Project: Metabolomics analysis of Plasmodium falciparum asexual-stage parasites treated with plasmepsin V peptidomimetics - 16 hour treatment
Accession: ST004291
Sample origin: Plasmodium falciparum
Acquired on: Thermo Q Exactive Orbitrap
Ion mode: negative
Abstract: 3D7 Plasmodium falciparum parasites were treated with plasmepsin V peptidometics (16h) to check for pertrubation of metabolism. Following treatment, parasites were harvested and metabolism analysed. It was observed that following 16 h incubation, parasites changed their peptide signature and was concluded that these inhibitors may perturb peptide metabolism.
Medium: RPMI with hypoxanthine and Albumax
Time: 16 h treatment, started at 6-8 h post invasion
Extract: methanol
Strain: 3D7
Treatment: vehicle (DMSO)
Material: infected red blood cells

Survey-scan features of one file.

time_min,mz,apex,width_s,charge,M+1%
9.51,1116.638,8.4e4,7,-,-
9.51,961.691,6.1e4,7,-,-
9.53,663.807,9.8e4,11,-,-
9.53,719.096,8.8e4,7,-,-
9.53,570.170,7.7e4,22,-,-
9.56,188.972,2.0e5,8,-,-
9.56,188.912,1.7e5,13,-,-
9.56,122.983,1.6e5,11,-,-
9.56,228.975,1.5e5,9,-,-
9.56,228.895,1.3e5,9,-,-
9.56,100.975,8.7e4,22,-,-
9.56,1056.654,7.3e4,10,-,-
9.56,206.918,6.5e4,9,-,-
9.58,188.968,1.9e5,6,-,-
9.58,228.970,1.4e5,5,-,-
9.59,754.418,1.2e5,5,-,-
9.59,613.156,9.4e4,5,-,-
9.59,227.202,6.4e4,9,-,-
9.61,219.045,1.8e5,16,-,-
9.61,643.799,1.1e5,8,-,-
9.61,1003.670,8.6e4,5,-,-
9.62,377.136,1.6e5,14,-,-
9.62,866.720,1.1e5,9,-,-
9.62,473.859,1.0e5,10,-,-
9.62,732.430,6.5e4,9,-,-
9.62,124.002,6.4e4,9,-,-
9.62,560.818,5.5e4,10,-,-
9.64,311.169,1.1e5,11,-,-
9.64,736.800,8.9e4,9,-,-
9.65,250.037,1.6e5,151,-,-
9.65,1089.639,9.8e4,15,-,-
9.69,674.799,1.3e5,10,-,-
9.69,150.056,8.2e4,15,-,-
9.69,560.317,6.3e4,23,-,-
9.69,1049.990,5.8e4,7,-,-
9.70,122.978,9.9e4,18,-,-
9.70,270.099,6.2e4,9,-,-
9.70,381.204,6.0e4,8,-,-
9.72,641.175,9.0e4,17,-,-
9.72,864.731,8.2e4,14,-,-
9.72,415.993,8.1e4,7,-,-
9.72,376.001,6.0e4,7,-,-
9.72,107.934,5.8e4,9,-,-
9.72,939.702,5.5e4,6,-,-
9.73,415.184,1.8e5,12,-,-
9.73,248.054,1.6e5,19,-,-
9.77,481.965,7.5e4,16,-,-
9.78,204.064,1.7e5,19,-,-
9.80,122.959,1.5e5,21,-,-
9.80,184.951,6.0e4,12,-,-
9.81,146.980,1.2e5,64,-,-
9.81,100.999,8.4e4,8,-,-
9.83,780.760,7.8e4,8,-,-
9.84,437.888,7.8e4,8,-,-
9.84,648.120,6.8e4,7,-,-
9.84,683.820,5.9e4,9,-,-
9.84,278.941,5.1e4,8,-,-
9.84,724.775,4.8e4,6,-,-
9.86,368.942,1.1e5,7,-,-
9.86,404.902,9.2e4,6,-,-
9.86,1116.641,6.4e4,8,-,-
9.86,992.689,6.1e4,8,-,-
9.86,490.870,5.8e4,6,-,-
9.87,302.970,1.8e5,10,-,-
9.87,331.923,1.3e5,8,-,-
9.87,236.998,8.3e4,10,-,-
9.87,408.934,7.3e4,9,-,-
9.87,1056.654,7.1e4,10,-,-
9.89,197.006,2.8e5,11,-,-
9.89,298.937,8.8e4,12,-,-
9.89,219.014,6.4e4,17,-,-
9.89,666.782,6.0e4,13,-,-
9.89,557.294,5.9e4,59,-,-
9.91,262.977,1.5e5,11,-,-
9.92,122.977,9.1e4,19,-,-
9.94,654.156,1.4e5,56,1,46
9.94,188.968,9.7e4,13,-,-
9.94,351.919,8.0e4,12,-,-
9.94,384.905,6.8e4,11,-,-
9.95,683.442,1.1e5,9,-,-
9.97,254.067,8.1e4,13,-,-
9.97,122.982,7.0e4,10,-,-
9.97,228.969,6.4e4,20,-,-
10.00,569.166,1.4e5,27,-,-
10.00,667.865,5.5e4,11,-,-
10.00,855.728,4.9e4,7,-,-
10.02,256.236,6.7e4,9,-,-
10.03,621.817,1.1e5,9,-,-
10.03,122.951,8.8e4,12,-,-
10.03,228.888,8.3e4,23,-,-
10.03,100.973,8.1e4,9,-,-
10.03,742.839,8.0e4,5,-,-
10.03,825.226,6.6e4,16,-,-
10.03,647.865,6.5e4,13,-,-
10.03,912.776,6.0e4,14,-,-
10.05,247.094,1.1e5,7,-,-
10.05,610.825,7.4e4,9,-,-
10.05,758.775,7.1e4,7,-,-
10.05,1142.623,6.3e4,19,-,-
10.05,866.722,6.0e4,9,-,-
10.05,719.262,4.8e4,12,-,-
10.06,188.954,1.1e5,13,-,-
10.06,122.985,1.1e5,6,-,-
10.06,100.997,8.7e4,8,-,-
10.06,204.913,6.1e4,19,-,-
10.06,1056.652,5.5e4,11,-,-
10.06,557.843,5.1e4,8,-,-
10.08,753.831,1.4e5,23,-,-
10.09,700.848,1.2e5,10,-,-
10.09,295.406,8.6e4,6,-,-
10.09,239.140,6.0e4,10,-,-
10.11,678.866,6.4e4,6,-,-
10.11,694.809,5.8e4,13,-,-
10.11,168.028,5.1e4,4,-,-
10.13,474.314,6.3e4,5,-,-
10.16,361.946,1.1e5,15,-,-
10.16,401.938,7.9e4,9,-,-
10.16,859.795,7.7e4,22,-,-
10.17,255.982,2.6e5,16,-,-
10.17,630.179,4.8e4,25,-,-
10.19,228.895,6.6e4,7,-,-
10.19,100.998,6.3e4,4,-,-
10.19,467.910,5.4e4,8,-,-
10.21,295.974,1.5e5,13,-,-
10.21,864.725,5.4e4,21,-,-
10.22,212.018,1.6e5,16,-,-
10.22,212.075,7.1e4,5,-,-
10.22,164.964,5.7e4,13,-,-
10.24,434.390,7.5e4,6,-,-
10.25,214.070,1.2e5,11,-,-
10.25,826.809,6.3e4,5,-,-
10.25,202.109,6.3e4,14,-,-
10.25,196.062,5.3e4,9,-,-
10.27,170.080,1.6e5,15,-,-
10.27,535.311,5.9e4,13,-,-
10.27,339.200,5.6e4,5,-,-
10.27,334.918,4.7e4,7,-,-
10.28,206.047,1.9e5,276,-,-
10.28,160.098,6.6e4,8,-,-
10.28,158.119,5.7e4,8,-,-
10.30,519.917,6.9e4,8,-,-
10.30,284.268,6.7e4,9,-,-
10.31,348.092,1.6e5,15,-,-
10.31,806.813,8.7e4,14,-,-
10.31,553.944,6.7e4,7,-,-
10.33,237.045,1.6e5,7,-,-
10.33,221.082,1.1e5,15,-,-
10.33,103.999,5.6e4,7,-,-
10.35,894.863,8.8e4,10,-,-
10.35,264.109,8.2e4,8,-,-
10.36,122.984,7.8e4,9,-,-
10.36,100.975,6.8e4,5,-,-
10.36,122.953,6.6e4,18,-,-
10.39,596.972,1.1e5,7,-,-
10.39,93.973,8.1e4,6,-,-
10.41,406.034,2.0e5,20,-,-
10.41,744.932,1.1e5,7,-,-
10.41,249.055,5.9e4,17,-,-
10.41,299.048,4.8e4,10,-,-
10.42,387.046,2.3e5,19,-,-
10.42,407.028,1.1e5,7,-,-
10.42,753.068,8.9e4,12,-,-
10.42,225.173,5.0e4,5,-,-
10.44,565.976,1.9e5,16,2,49
10.44,766.917,1.7e5,21,-,-
10.44,367.034,1.7e5,18,-,-
10.44,788.899,1.5e5,20,-,-
10.44,577.970,1.4e5,15,-,-
10.44,489.420,1.0e5,7,-,-
10.45,300.095,2.3e5,13,-,-
10.45,692.434,1.4e5,14,-,-
10.45,235.076,9.8e4,7,-,-
10.45,581.155,7.8e4,9,-,-
10.47,731.084,1.6e5,12,-,-
10.47,709.103,1.5e5,15,-,-
10.47,685.027,1.3e5,8,-,-
10.47,696.017,1.3e5,9,-,-
10.47,577.468,1.0e5,7,-,-
10.47,321.074,1.0e5,9,-,-
10.47,466.936,1.0e5,7,-,-
10.47,738.008,9.4e4,7,-,-
10.47,899.049,9.1e4,13,-,-
10.47,301.088,6.2e4,14,-,-
10.48,96.988,1.9e5,7,-,-
10.48,815.067,1.6e5,10,-,-
10.48,93.973,1.1e5,10,-,-
10.48,790.990,4.7e4,9,-,-
10.48,607.966,4.6e4,15,-,-
10.50,512.993,1.8e5,8,-,-
10.50,647.102,1.4e5,13,-,-
10.50,184.098,1.3e5,12,-,-
10.50,643.035,1.3e5,6,-,-
10.50,463.260,1.2e5,10,-,-
10.50,837.050,1.0e5,9,-,-
10.50,793.082,8.8e4,8,-,-
10.50,233.104,8.2e4,9,-,-
10.50,541.135,7.6e4,8,-,-
10.52,638.969,2.0e5,20,-,-
10.52,618.959,1.4e5,15,-,-
10.52,632.044,1.3e5,5,-,-
10.52,707.007,1.0e5,6,-,-
10.52,696.519,7.9e4,9,-,-
10.53,259.129,2.7e5,15,-,-
10.53,207.953,1.2e5,8,-,-
10.53,921.031,9.6e4,13,-,-
10.53,749.001,9.3e4,12,-,-
10.53,629.950,9.0e4,14,-,-
10.55,682.933,2.6e5,20,-,-
10.55,523.984,1.2e5,6,-,-
10.55,649.956,9.3e4,6,-,-
10.55,261.081,8.7e4,13,-,-
10.56,435.935,2.3e5,24,-,-
10.56,555.988,9.5e4,20,-,-
10.56,448.180,9.1e4,11,-,-
10.58,616.986,1.1e5,12,-,-
10.58,136.007,1.1e5,17,-,-
10.58,489.419,1.1e5,4,-,-
10.58,671.940,8.2e4,7,-,-
10.58,713.476,6.1e4,11,-,-
10.59,96.988,1.8e5,37,-,-
10.59,466.936,1.2e5,4,-,-
10.59,456.434,8.1e4,21,-,-
10.59,647.865,6.5e4,6,-,-
10.59,319.097,5.1e4,6,-,-
10.61,652.789,1.5e5,58,-,-
10.61,169.098,1.0e5,181,-,-
10.61,826.809,6.5e4,6,-,-
10.61,1190.769,5.8e4,8,-,-
10.61,101.061,5.6e4,4,-,-
10.61,641.175,5.2e4,17,-,-
10.61,861.880,5.2e4,7,-,-
10.62,171.139,5.2e4,6,-,-
10.62,534.006,4.9e4,20,-,-
10.62,879.791,4.5e4,8,-,-
10.64,188.957,6.2e4,31,-,-
10.64,742.837,5.5e4,9,-,-
10.66,477.926,7.7e4,3,-,-
10.66,753.832,7.5e4,9,2,52
10.66,634.180,5.1e4,28,-,-
10.66,614.892,4.6e4,6,-,-
10.67,773.831,6.3e4,7,-,-
10.67,859.796,6.0e4,6,-,-
10.67,678.866,5.2e4,8,-,-
10.70,116.935,5.0e4,25,-,-
10.70,100.998,4.8e4,15,-,-
10.70,313.918,4.6e4,10,-,-
10.72,146.046,1.1e5,16,-,-
10.73,116.072,9.6e4,13,-,-
10.73,284.037,4.8e4,11,-,-
10.75,100.993,5.6e4,18,-,-
10.77,487.973,5.7e4,12,-,-
10.77,240.047,5.2e4,10,-,-
10.78,742.319,6.6e4,12,-,-
10.78,100.975,5.1e4,8,-,-
10.80,659.910,5.6e4,12,-,-
10.80,444.422,5.6e4,11,-,-
10.80,795.302,5.1e4,9,-,-
10.80,424.425,4.6e4,15,-,-
10.81,391.439,5.5e4,5,-,-
10.81,709.335,4.9e4,14,-,-
10.83,214.070,2.7e5,16,-,-
10.83,119.035,1.0e5,15,-,-
10.83,689.338,8.9e4,9,-,-
10.83,610.825,6.2e4,19,-,-
10.83,705.800,5.0e4,10,-,-
10.85,1098.657,9.5e4,71,-,-
10.85,553.945,7.6e4,14,-,-
10.85,283.164,6.8e4,10,-,-
10.85,656.353,6.6e4,12,-,-
10.85,100.998,6.2e4,7,-,-
10.85,1003.671,6.2e4,14,-,-
10.85,815.301,5.3e4,12,-,-
10.85,780.762,5.1e4,26,-,-
10.85,188.922,5.0e4,6,-,-
10.85,599.834,4.6e4,7,-,-
10.86,441.864,7.9e4,23,-,-
10.86,101.981,5.2e4,17,-,-
10.86,719.766,4.9e4,26,-,-
10.88,632.795,2.5e5,50,-,-
10.88,382.174,8.4e4,16,-,-
10.88,864.725,6.4e4,52,-,-
10.88,305.082,5.7e4,10,-,-
10.88,868.283,5.3e4,14,-,-
10.88,245.115,5.3e4,17,-,-
10.90,348.388,1.7e5,75,-,-
10.90,590.816,1.3e5,88,-,-
10.90,613.801,1.1e5,74,-,-
10.90,560.317,5.1e4,23,2,84
10.91,908.710,2.0e5,72,1,14
10.91,227.202,5.0e4,13,-,-
10.91,898.211,4.8e4,7,-,-
10.93,825.731,1.2e5,71,-,-
10.93,621.817,9.2e4,57,-,-
10.93,176.003,8.9e4,14,-,-
10.93,707.772,8.3e4,20,-,-
10.93,719.265,5.9e4,18,-,-
10.94,1036.657,2.3e5,57,-,-
10.94,401.370,1.8e5,61,-,-
10.94,288.157,1.1e5,20,1,12
10.94,694.809,8.4e4,8,-,-
10.94,613.299,6.2e4,31,-,-
10.94,716.791,6.0e4,16,-,-
10.94,686.281,6.0e4,16,2,68
10.94,855.729,5.0e4,20,-,-
10.96,738.760,2.2e5,45,-,-
10.96,401.871,2.0e5,87,1,35
10.96,526.833,1.5e5,58,-,-
10.96,802.745,1.5e5,67,-,-
10.96,844.728,1.2e5,55,-,-
10.96,601.806,9.6e4,28,-,-
10.96,568.834,9.6e4,78,-,-
10.96,146.966,7.9e4,13,-,-
10.96,970.687,7.8e4,65,-,-
10.96,789.407,7.5e4,15,-,-
10.96,101.989,7.0e4,43,-,-
10.98,771.745,2.1e5,23,-,-
10.98,654.789,1.5e5,55,-,-
10.98,368.384,1.2e5,71,2,67
10.98,431.869,1.1e5,73,-,-
10.98,950.691,9.3e4,18,-,-
10.98,516.331,8.5e4,21,-,-
10.98,537.832,7.8e4,59,-,-
10.98,674.798,7.7e4,20,-,-
10.98,515.851,6.9e4,25,-,-
10.98,1116.641,5.3e4,33,-,-
10.98,666.282,5.3e4,31,2,89
10.98,91.639,5.1e4,73,-,-
10.98,1089.639,5.1e4,12,-,-
10.99,791.743,2.1e5,27,1,13
10.99,389.877,1.9e5,74,-,-
10.99,453.850,1.5e5,60,-,-
10.99,314.901,1.5e5,77,-,-
10.99,897.708,1.2e5,28,-,-
10.99,767.416,6.1e4,22,-,-
10.99,663.808,5.4e4,42,-,-
10.99,580.316,5.1e4,22,-,-
10.99,860.051,4.8e4,10,-,-
11.01,685.779,2.8e5,51,-,-
11.01,877.709,1.2e5,32,-,-
11.01,696.779,1.1e5,29,-,-
11.01,754.084,7.3e4,19,-,-
11.01,749.765,6.6e4,20,-,-
11.01,442.863,5.3e4,60,-,-
11.02,1014.675,2.2e5,68,-,-
11.02,295.406,7.2e4,72,-,-
11.02,931.695,6.5e4,64,1,55
11.02,772.248,4.8e4,15,-,-
11.02,736.801,4.5e4,17,-,-
11.04,643.798,6.1e4,9,-,-
11.04,272.019,4.7e4,31,-,-
11.06,983.675,9.7e4,42,-,-
11.06,683.442,9.3e4,17,-,-
11.06,758.764,6.8e4,7,-,-
11.06,760.756,6.1e4,17,-,-
11.06,732.094,6.0e4,19,-,-
11.06,813.735,5.1e4,18,-,-
11.07,495.841,6.0e4,45,-,-
11.07,614.803,5.3e4,34,-,-
11.07,739.262,5.3e4,14,-,-
11.07,886.729,5.2e4,53,-,-
11.09,348.888,1.0e5,71,-,-
11.09,866.719,5.8e4,19,-,-
11.09,833.744,5.0e4,15,-,-
11.09,747.791,5.0e4,14,-,-
11.09,838.061,4.7e4,10,-,-
11.12,437.168,4.8e4,9,-,-
11.15,232.026,2.3e5,15,-,-
11.15,758.755,7.7e4,41,-,-
11.15,804.280,4.7e4,9,-,-
11.17,188.036,2.8e5,15,-,-
11.18,571.902,5.9e4,13,-,-
11.18,505.929,5.5e4,13,-,-
11.18,319.077,5.2e4,9,-,-
11.22,363.120,5.8e4,16,-,-
11.22,256.237,5.0e4,115,-,-
11.22,465.937,4.8e4,13,-,-
11.25,826.732,6.9e4,64,-,-
11.27,225.065,2.3e5,16,1,14
11.27,418.931,1.1e5,15,2,27
11.27,385.945,8.3e4,16,-,-
11.27,471.913,8.2e4,16,-,-
11.28,438.927,9.4e4,17,-,-
11.28,331.029,5.8e4,17,-,-
11.28,436.994,5.6e4,15,-,-
11.28,476.986,4.6e4,14,-,-
11.30,204.087,1.6e5,21,-,-
11.30,473.860,8.9e4,58,-,-
11.30,265.057,7.5e4,18,-,-
11.30,365.949,7.3e4,15,-,-
11.31,371.022,5.0e4,14,-,-
11.33,232.083,1.7e5,19,1,9
11.33,507.836,6.7e4,75,-,-
11.33,303.910,5.0e4,9,-,-
11.33,116.935,4.9e4,153,-,-
11.33,577.878,4.5e4,7,-,-
11.35,749.764,5.5e4,14,-,-
11.36,423.153,6.1e4,13,-,-
11.36,542.958,5.7e4,16,-,-
11.38,185.093,1.0e5,17,-,-
11.41,203.103,5.9e4,15,-,-
